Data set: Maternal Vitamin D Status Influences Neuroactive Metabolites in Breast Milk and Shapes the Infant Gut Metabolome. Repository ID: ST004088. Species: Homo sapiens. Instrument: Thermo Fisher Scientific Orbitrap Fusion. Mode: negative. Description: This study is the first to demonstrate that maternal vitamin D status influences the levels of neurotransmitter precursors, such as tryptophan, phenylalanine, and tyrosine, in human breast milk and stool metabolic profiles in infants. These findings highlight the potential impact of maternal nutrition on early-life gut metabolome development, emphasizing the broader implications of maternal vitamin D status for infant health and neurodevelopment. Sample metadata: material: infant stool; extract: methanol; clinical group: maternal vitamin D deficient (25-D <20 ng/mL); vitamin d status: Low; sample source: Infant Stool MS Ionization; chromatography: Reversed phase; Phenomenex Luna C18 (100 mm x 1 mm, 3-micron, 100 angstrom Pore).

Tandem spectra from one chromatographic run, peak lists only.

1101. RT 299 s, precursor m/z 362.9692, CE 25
very strong, above 70% of base peak: 202.0788. medium, 10-30%: 168.9892, 202.1010, 318.9800. weak, below 10%: 118.9922, 202.1074, 202.1199.

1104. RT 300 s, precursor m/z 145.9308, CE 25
very strong, above 70% of base peak: 83.0499. strong, 30-70%: 71.1542, 74.3071, 93.7811, 100.9333, 127.4591.

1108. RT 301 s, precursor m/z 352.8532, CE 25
very strong, above 70% of base peak: 202.0788. medium, 10-30%: 202.1011. weak, below 10%: 102.9485, 146.9386, 174.8787, 202.0501, 202.1140, 202.8870.

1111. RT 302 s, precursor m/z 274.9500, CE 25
very strong, above 70% of base peak: 202.0788. medium, 10-30%: 202.1012. weak, below 10%: 116.9283, 202.0498, 202.1145, 202.9647.

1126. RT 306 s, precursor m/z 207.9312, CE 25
very strong, above 70% of base peak: 202.0788. weak, below 10%: 101.9406, 117.9355, 145.9307, 150.9373, 202.1010, 202.1075, 202.8868.

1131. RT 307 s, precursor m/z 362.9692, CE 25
very strong, above 70% of base peak: 202.0788. medium, 10-30%: 168.9893, 318.9799. weak, below 10%: 118.9924, 202.1010, 202.1078.

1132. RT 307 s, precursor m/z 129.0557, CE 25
very strong, above 70% of base peak: 129.0554. medium, 10-30%: 55.4319, 62.2751, 62.6165, 66.6942, 67.7802, 82.0018, 99.2106, 99.2346, 108.0590.

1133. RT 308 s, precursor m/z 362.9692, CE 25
very strong, above 70% of base peak: 202.0788. medium, 10-30%: 168.9892, 202.1010. weak, below 10%: 118.9924, 202.0437, 202.0504, 202.1074, 202.8887, 318.9801.

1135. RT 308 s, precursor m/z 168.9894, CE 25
very strong, above 70% of base peak: 168.9893. weak, below 10%: 53.5631, 54.3460, 70.9531, 77.7035, 97.9661, 125.1735.

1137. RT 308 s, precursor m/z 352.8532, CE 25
very strong, above 70% of base peak: 202.0788. medium, 10-30%: 202.1013. weak, below 10%: 102.9484, 146.9384, 174.8788, 202.1072, 218.8692.

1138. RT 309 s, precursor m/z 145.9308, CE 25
very strong, above 70% of base peak: 83.0498, 101.0606. strong, 30-70%: 63.0248, 66.9799, 69.0712, 89.1020, 100.9332, 140.8772.

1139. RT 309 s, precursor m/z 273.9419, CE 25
very strong, above 70% of base peak: 202.0788. medium, 10-30%: 116.9283. weak, below 10%: 141.9722, 202.1012, 202.1074, 202.9646, 229.9520.

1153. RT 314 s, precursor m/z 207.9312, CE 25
very strong, above 70% of base peak: 202.0788. weak, below 10%: 87.9252, 101.9407, 117.9356, 145.9306, 202.0430, 202.1010, 202.1079.

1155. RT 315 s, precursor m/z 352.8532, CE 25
very strong, above 70% of base peak: 202.0788. medium, 10-30%: 202.1010. weak, below 10%: 102.9484, 146.9385, 174.8786, 202.0380, 202.0504, 202.1075, 202.1138, 218.8689, 236.8794.

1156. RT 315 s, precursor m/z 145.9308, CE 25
very strong, above 70% of base peak: 102.9485. strong, 30-70%: 57.9359, 59.0132, 87.0085, 93.0080.

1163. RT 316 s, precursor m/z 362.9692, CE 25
very strong, above 70% of base peak: 202.0788. medium, 10-30%: 168.9893, 318.9801. weak, below 10%: 118.9923, 202.0442, 202.0500, 202.1013, 202.1073, 202.1192, 202.8871.

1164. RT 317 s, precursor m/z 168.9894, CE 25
very strong, above 70% of base peak: 168.9893. weak, below 10%: 101.8665, 101.9393, 106.1405.

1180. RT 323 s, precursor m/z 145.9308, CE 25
very strong, above 70% of base peak: 83.0499, 101.0605. strong, 30-70%: 53.5751, 60.5695, 75.6559, 96.4163.

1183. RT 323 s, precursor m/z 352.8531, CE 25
very strong, above 70% of base peak: 202.0788. medium, 10-30%: 202.1013. weak, below 10%: 102.9484, 146.9385, 174.8786, 190.9289, 202.1073, 218.8688.

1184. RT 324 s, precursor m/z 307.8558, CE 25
very strong, above 70% of base peak: 202.0788. medium, 10-30%: 202.1011. weak, below 10%: 87.0084, 173.8708, 202.0444, 202.0500, 202.1074, 202.1145, 202.8881, 217.8603.

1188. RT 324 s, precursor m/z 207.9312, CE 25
very strong, above 70% of base peak: 202.0788. medium, 10-30%: 202.1012. weak, below 10%: 87.9251, 101.9407, 117.9356, 145.9306, 202.0499, 202.8879.

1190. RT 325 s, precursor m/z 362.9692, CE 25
very strong, above 70% of base peak: 202.0788. medium, 10-30%: 168.9893, 202.1011, 318.9799. weak, below 10%: 118.9923, 202.0443, 202.1074, 202.1193, 202.8877.

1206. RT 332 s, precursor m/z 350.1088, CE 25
very strong, above 70% of base peak: 202.0788. medium, 10-30%: 87.0084, 202.1012. weak, below 10%: 170.0459, 202.0443, 202.0499, 202.1073, 202.1199.

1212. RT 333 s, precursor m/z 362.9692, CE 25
very strong, above 70% of base peak: 202.0788. medium, 10-30%: 168.9893, 318.9798. weak, below 10%: 118.9923, 202.0442, 202.0504, 202.1011, 202.1074.

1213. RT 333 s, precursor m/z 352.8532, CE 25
very strong, above 70% of base peak: 202.0788. weak, below 10%: 102.9484, 146.9385, 174.8785, 190.9285, 202.0442, 202.1009, 202.1076, 218.8687, 262.8582.

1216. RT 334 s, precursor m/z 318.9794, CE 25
very strong, above 70% of base peak: 202.0788. strong, 30-70%: 168.9893, 318.9796. medium, 10-30%: 118.9924, 202.1011. weak, below 10%: 202.1074.

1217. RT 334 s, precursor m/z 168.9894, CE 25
very strong, above 70% of base peak: 168.9893. weak, below 10%: 52.0647, 98.0753, 131.1651, 150.9347, 150.9425, 150.9585.

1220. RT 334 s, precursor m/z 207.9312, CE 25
very strong, above 70% of base peak: 202.0788. weak, below 10%: 101.9406, 117.9357, 145.9308, 150.9395, 202.0504, 202.1013, 202.8870.

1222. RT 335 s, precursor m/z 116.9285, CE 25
very strong, above 70% of base peak: 116.9282. strong, 30-70%: 99.9255. medium, 10-30%: 73.0291.

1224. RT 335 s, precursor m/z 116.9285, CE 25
very strong, above 70% of base peak: 116.9282. strong, 30-70%: 99.9255. medium, 10-30%: 73.0291, 100.9256. weak, below 10%: 74.0243.

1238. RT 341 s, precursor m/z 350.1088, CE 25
very strong, above 70% of base peak: 202.0788. medium, 10-30%: 87.0084. weak, below 10%: 98.0608, 170.0459, 202.0442, 202.0503, 202.1011, 202.1074, 202.8864.

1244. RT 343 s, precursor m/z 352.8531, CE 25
very strong, above 70% of base peak: 202.0788. weak, below 10%: 102.9485, 118.9435, 146.9385, 174.8787, 190.9285, 202.0500, 202.1010, 202.1074, 202.1137, 218.8685, 262.8591.

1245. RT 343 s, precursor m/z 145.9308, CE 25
very strong, above 70% of base peak: 100.9333, 101.0605. strong, 30-70%: 59.0323, 61.9582, 83.0500.

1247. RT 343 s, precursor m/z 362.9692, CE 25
very strong, above 70% of base peak: 202.0788. medium, 10-30%: 168.9893, 318.9801. weak, below 10%: 118.9923, 202.1010, 202.1079.

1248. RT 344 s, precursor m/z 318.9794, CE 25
very strong, above 70% of base peak: 202.0788. strong, 30-70%: 168.9894, 318.9796. medium, 10-30%: 118.9924, 202.1010. weak, below 10%: 150.9380, 202.1075, 202.8874.

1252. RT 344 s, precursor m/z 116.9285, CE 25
very strong, above 70% of base peak: 116.9282. strong, 30-70%: 99.9255. medium, 10-30%: 73.0291. weak, below 10%: 99.0084.

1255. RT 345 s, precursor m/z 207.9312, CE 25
very strong, above 70% of base peak: 202.0788. medium, 10-30%: 202.1011. weak, below 10%: 87.9252, 88.9326, 101.9406, 117.9358, 145.9307, 179.9364, 202.0445, 202.1074, 202.8883.

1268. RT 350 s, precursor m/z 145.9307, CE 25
very strong, above 70% of base peak: 83.0500, 101.0605. strong, 30-70%: 58.9841, 59.0135, 73.9861, 81.0342, 114.8391.

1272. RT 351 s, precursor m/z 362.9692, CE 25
very strong, above 70% of base peak: 202.0788. medium, 10-30%: 168.9893, 202.1011, 318.9801. weak, below 10%: 118.9923, 202.0439, 202.0499, 202.1074, 202.8881.

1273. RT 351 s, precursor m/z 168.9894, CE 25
very strong, above 70% of base peak: 168.9893. weak, below 10%: 61.9886, 70.0850, 93.0584, 165.0738.

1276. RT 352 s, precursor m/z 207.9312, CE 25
very strong, above 70% of base peak: 202.0788. medium, 10-30%: 202.1012. weak, below 10%: 101.9406, 117.9358, 145.9306, 202.0432, 202.1073, 202.1202.

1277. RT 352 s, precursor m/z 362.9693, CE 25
very strong, above 70% of base peak: 202.0788. medium, 10-30%: 168.9893. weak, below 10%: 118.9923, 150.9379, 202.1012, 202.1073, 202.8873, 318.9801.

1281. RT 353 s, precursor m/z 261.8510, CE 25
very strong, above 70% of base peak: 202.0788. medium, 10-30%: 202.1012. weak, below 10%: 83.9305, 99.9255, 150.9368, 173.8712, 191.8824, 202.1074.

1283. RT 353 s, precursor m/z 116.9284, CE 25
very strong, above 70% of base peak: 116.9282. strong, 30-70%: 99.9255. medium, 10-30%: 73.0290. weak, below 10%: 99.0085.

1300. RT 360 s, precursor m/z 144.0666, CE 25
very strong, above 70% of base peak: 144.0665. medium, 10-30%: 57.9575, 76.9865.

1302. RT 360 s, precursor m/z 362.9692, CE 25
very strong, above 70% of base peak: 202.0788. medium, 10-30%: 168.9893, 202.1012, 318.9802. weak, below 10%: 118.9923, 202.0434, 202.1075.

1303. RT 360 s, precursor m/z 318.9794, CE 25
very strong, above 70% of base peak: 202.0788. strong, 30-70%: 168.9893, 318.9799. medium, 10-30%: 118.9923, 202.1010. weak, below 10%: 202.1075.

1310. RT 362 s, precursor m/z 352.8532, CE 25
very strong, above 70% of base peak: 202.0788. medium, 10-30%: 202.1012. weak, below 10%: 102.9485, 118.9435, 146.9385, 174.8786, 190.9285, 202.1073, 202.8875, 218.8688.

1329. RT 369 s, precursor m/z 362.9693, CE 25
very strong, above 70% of base peak: 202.0788. medium, 10-30%: 168.9893, 318.9801. weak, below 10%: 118.9922, 202.0442, 202.1012, 202.1074.

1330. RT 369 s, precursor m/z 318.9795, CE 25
very strong, above 70% of base peak: 202.0788. strong, 30-70%: 168.9894, 318.9798. medium, 10-30%: 118.9923, 202.1010. weak, below 10%: 202.1074, 202.1139, 202.8881.

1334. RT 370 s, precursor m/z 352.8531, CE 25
very strong, above 70% of base peak: 202.0788. weak, below 10%: 102.9485, 146.9385, 150.9382, 174.8786, 190.9286, 202.0500, 202.1011, 202.1147, 202.8879, 218.8685.

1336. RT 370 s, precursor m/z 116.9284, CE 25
very strong, above 70% of base peak: 116.9282. strong, 30-70%: 99.9255. medium, 10-30%: 73.0291. weak, below 10%: 99.0085.

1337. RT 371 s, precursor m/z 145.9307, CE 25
very strong, above 70% of base peak: 101.0605. strong, 30-70%: 83.0499, 87.0082, 99.9255, 100.9334, 126.9546, 139.9679.

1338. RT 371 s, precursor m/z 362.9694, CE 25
very strong, above 70% of base peak: 202.0788. medium, 10-30%: 168.9893, 318.9800. weak, below 10%: 118.9922, 202.1013, 202.1073, 202.1137, 202.8881.

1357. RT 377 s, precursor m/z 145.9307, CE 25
very strong, above 70% of base peak: 75.0536, 83.0497, 101.0604. strong, 30-70%: 73.9223, 84.0057, 103.0418.

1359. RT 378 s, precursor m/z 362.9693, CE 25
very strong, above 70% of base peak: 202.0788. medium, 10-30%: 168.9893, 318.9799. weak, below 10%: 118.9923, 202.1013, 202.1141.

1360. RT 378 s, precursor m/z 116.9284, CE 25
very strong, above 70% of base peak: 116.9282. strong, 30-70%: 99.9255. medium, 10-30%: 73.0291. weak, below 10%: 99.0083.

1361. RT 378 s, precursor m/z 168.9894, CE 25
very strong, above 70% of base peak: 168.9893. weak, below 10%: 66.0896, 90.9324, 92.0986, 150.9409, 163.1198.

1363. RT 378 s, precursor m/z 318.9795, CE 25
very strong, above 70% of base peak: 202.0788. strong, 30-70%: 168.9894, 318.9799. medium, 10-30%: 118.9923, 202.1011. weak, below 10%: 202.0256, 202.1074, 202.1137.

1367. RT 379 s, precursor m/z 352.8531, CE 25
very strong, above 70% of base peak: 202.0788. medium, 10-30%: 146.9384. weak, below 10%: 102.9484, 174.8786, 190.9286, 202.0434, 202.1012, 202.1074, 202.8887, 218.8687.

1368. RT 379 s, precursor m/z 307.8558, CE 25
very strong, above 70% of base peak: 202.0788. medium, 10-30%: 202.1011. weak, below 10%: 173.8710, 202.0505, 202.1075, 202.1196, 202.8854, 217.8607.

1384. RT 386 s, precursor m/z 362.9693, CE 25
very strong, above 70% of base peak: 202.0788. medium, 10-30%: 168.9893, 202.1011, 318.9800. weak, below 10%: 118.9923, 202.0318, 202.0505, 202.1079, 202.8865.

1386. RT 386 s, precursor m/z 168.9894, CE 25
very strong, above 70% of base peak: 168.9893. weak, below 10%: 55.6345, 56.6675, 68.8840, 70.2956, 71.4338, 103.4996, 117.2320, 142.4015, 142.9344.

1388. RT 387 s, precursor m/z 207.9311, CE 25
very strong, above 70% of base peak: 202.0788. medium, 10-30%: 202.1012. weak, below 10%: 101.9406, 117.9353, 145.9305, 150.9355, 150.9430, 202.0503, 202.8858.

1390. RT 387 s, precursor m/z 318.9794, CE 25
very strong, above 70% of base peak: 202.0788. strong, 30-70%: 168.9893, 318.9799. medium, 10-30%: 118.9923, 202.1009. weak, below 10%: 202.1074, 202.8889.

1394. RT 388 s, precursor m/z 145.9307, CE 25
very strong, above 70% of base peak: 83.0498, 100.9333. strong, 30-70%: 64.0459, 83.0385, 83.1048, 101.0604, 130.1535.

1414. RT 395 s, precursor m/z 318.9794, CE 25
very strong, above 70% of base peak: 202.0788. strong, 30-70%: 168.9893. medium, 10-30%: 118.9925, 318.9795. weak, below 10%: 201.0709, 202.0441, 202.1009, 202.1076, 202.1194, 202.8883.

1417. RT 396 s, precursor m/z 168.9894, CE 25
very strong, above 70% of base peak: 168.9893. weak, below 10%: 51.7736, 63.5837, 64.0731, 74.7463, 93.1905.

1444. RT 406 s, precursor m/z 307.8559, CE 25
very strong, above 70% of base peak: 202.0788. medium, 10-30%: 202.1011. weak, below 10%: 87.0085, 145.9308, 150.9382, 173.8708, 202.1075, 202.8882, 217.8605.

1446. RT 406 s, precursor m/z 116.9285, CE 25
very strong, above 70% of base peak: 116.9282. strong, 30-70%: 99.9255. medium, 10-30%: 73.0291.

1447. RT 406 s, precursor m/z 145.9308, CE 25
very strong, above 70% of base peak: 83.0498. strong, 30-70%: 101.0606, 116.1190, 130.1052.

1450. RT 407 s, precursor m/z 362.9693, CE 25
very strong, above 70% of base peak: 202.0788. medium, 10-30%: 168.9893, 202.1010, 318.9800. weak, below 10%: 118.9923, 202.0435, 202.1075, 202.8869.

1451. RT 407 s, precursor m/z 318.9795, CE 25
very strong, above 70% of base peak: 202.0788. strong, 30-70%: 168.9893, 318.9798. medium, 10-30%: 118.9923, 202.1011. weak, below 10%: 150.9376, 201.0710, 202.0435, 202.1074, 202.1200, 202.8875.

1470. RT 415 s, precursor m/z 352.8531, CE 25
very strong, above 70% of base peak: 202.0788. medium, 10-30%: 202.1011. weak, below 10%: 102.9485, 146.9385, 174.8785, 190.9287, 201.0709, 202.0500, 202.1142, 218.8688.

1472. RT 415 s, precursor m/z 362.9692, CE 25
very strong, above 70% of base peak: 202.0788. medium, 10-30%: 168.9893. weak, below 10%: 118.9923, 201.0714, 202.0447, 202.0498, 202.1010, 202.1074, 202.8882, 318.9799.

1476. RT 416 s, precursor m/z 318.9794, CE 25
very strong, above 70% of base peak: 202.0788. strong, 30-70%: 168.9894. medium, 10-30%: 118.9924, 318.9796. weak, below 10%: 202.1013, 202.1139, 202.8880.

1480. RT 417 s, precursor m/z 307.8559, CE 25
very strong, above 70% of base peak: 202.0788. medium, 10-30%: 202.1012. weak, below 10%: 87.0085, 150.9351, 173.8709, 202.0500, 202.1138, 217.8607.

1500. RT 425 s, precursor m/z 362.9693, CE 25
very strong, above 70% of base peak: 202.0788. medium, 10-30%: 168.9894, 318.9800. weak, below 10%: 118.9923, 202.0444, 202.0505, 202.1010, 202.1075.

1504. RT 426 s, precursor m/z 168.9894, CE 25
very strong, above 70% of base peak: 168.9893. weak, below 10%: 56.6079, 57.4406, 64.8635, 89.8885, 90.4403, 91.9617, 93.5048, 113.7074, 118.1751, 143.4121, 150.6328.

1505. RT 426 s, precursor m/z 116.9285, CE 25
very strong, above 70% of base peak: 116.9282. strong, 30-70%: 99.9255. medium, 10-30%: 73.0291. weak, below 10%: 99.0083.

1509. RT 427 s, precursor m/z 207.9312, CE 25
very strong, above 70% of base peak: 202.0788. weak, below 10%: 101.9406, 117.9357, 145.9307, 202.0442, 202.1010, 202.1074, 202.1196.

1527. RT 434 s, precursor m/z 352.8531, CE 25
very strong, above 70% of base peak: 202.0788. weak, below 10%: 102.9485, 146.9385, 150.9390, 174.8784, 190.9287, 202.0432, 202.0505, 202.1010, 202.1079, 202.8879, 218.8686.

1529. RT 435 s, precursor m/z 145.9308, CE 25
very strong, above 70% of base peak: 83.0499, 100.9333, 101.0606. strong, 30-70%: 55.5345, 58.8714, 69.3705, 74.2914, 78.5085, 79.1414, 79.3151, 81.8268.

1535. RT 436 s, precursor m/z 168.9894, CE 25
very strong, above 70% of base peak: 168.9893. weak, below 10%: 84.0310, 85.0906, 119.0907, 124.1602, 155.8359.

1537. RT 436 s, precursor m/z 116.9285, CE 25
very strong, above 70% of base peak: 116.9282. strong, 30-70%: 99.9255. medium, 10-30%: 73.0291. weak, below 10%: 62.9765, 65.9166, 80.9324, 99.0085, 100.9256.

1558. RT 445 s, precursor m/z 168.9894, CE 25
very strong, above 70% of base peak: 168.9893. weak, below 10%: 56.3780, 87.8446, 97.7440, 105.3821, 112.4884, 135.0737, 161.2138.

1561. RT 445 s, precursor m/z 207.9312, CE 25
very strong, above 70% of base peak: 202.0788. weak, below 10%: 101.9406, 117.9355, 145.9307, 179.9361, 202.1013, 202.1073.

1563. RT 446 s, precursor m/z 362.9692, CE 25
very strong, above 70% of base peak: 202.0788. medium, 10-30%: 168.9893, 202.1012, 318.9799. weak, below 10%: 118.9923, 202.0441, 202.1074, 202.1196.

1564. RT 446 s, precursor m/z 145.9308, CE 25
very strong, above 70% of base peak: 83.0500, 101.0606. strong, 30-70%: 56.8986, 84.0087, 87.0087, 100.9333, 101.9371, 106.0142, 136.8355.

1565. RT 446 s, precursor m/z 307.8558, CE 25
very strong, above 70% of base peak: 202.0788. medium, 10-30%: 202.1012. weak, below 10%: 150.9362, 173.8707, 217.8607.

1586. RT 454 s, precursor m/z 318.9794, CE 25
very strong, above 70% of base peak: 202.0788. strong, 30-70%: 168.9893. medium, 10-30%: 118.9923, 202.1009, 318.9797. weak, below 10%: 202.1079, 202.8872.
